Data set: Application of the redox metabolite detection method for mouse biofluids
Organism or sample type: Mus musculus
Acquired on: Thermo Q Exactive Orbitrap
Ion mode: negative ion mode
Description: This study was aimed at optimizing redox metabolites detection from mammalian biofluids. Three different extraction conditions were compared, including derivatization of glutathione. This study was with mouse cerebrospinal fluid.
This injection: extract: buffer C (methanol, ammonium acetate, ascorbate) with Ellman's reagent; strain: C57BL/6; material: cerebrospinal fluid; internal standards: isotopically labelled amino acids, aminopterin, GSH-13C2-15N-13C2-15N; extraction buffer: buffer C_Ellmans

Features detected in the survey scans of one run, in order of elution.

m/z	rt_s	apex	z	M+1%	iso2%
291.920	140	7.2e4	-	-	-
205.920	140	6.8e4	-	-	-
318.986	140	4.7e4	-	-	-
169.087	140	4.4e4	-	-	-
127.076	140	4.3e4	-	-	-
412.973	140	3.9e4	1	27	-
215.111	140	3.5e4	-	-	-
646.988	141	1.5e5	1	32	19
284.957	142	9.5e4	-	-	-
219.969	142	7.0e4	-	-	-
305.978	142	5.5e4	-	-	-
203.922	142	5.3e4	-	-	-
289.923	142	5.0e4	-	-	-
369.953	143	1.2e5	-	-	-
469.957	143	6.3e4	-	-	-
115.076	143	7.1e5	-	-	-
413.954	143	5.0e5	-	-	-
122.003	143	2.5e5	-	-	-
178.983	143	1.5e5	-	-	-
148.987	143	9.1e4	-	-	-
306.966	143	6.3e4	-	-	-
424.976	143	4.7e4	-	-	-
138.002	143	4.4e4	-	-	-
369.964	143	3.8e4	-	-	-
145.087	143	3.5e4	-	-	-
336.996	145	1.5e5	-	-	-
207.012	145	1.2e5	-	-	-
302.991	145	1.0e5	-	-	-
213.974	145	9.2e4	-	-	-
120.004	145	8.4e4	-	-	-
321.005	145	7.8e4	1	33	-
415.949	145	7.2e4	-	-	-
214.959	145	6.8e4	-	-	-
525.964	145	6.1e4	1	34	-
220.025	145	4.6e4	-	-	-
224.986	145	4.5e4	-	-	-
187.098	145	4.0e4	-	-	-
154.015	145	3.9e4	-	-	-
183.103	145	3.7e4	-	-	-
471.992	146	4.0e5	1	27	10
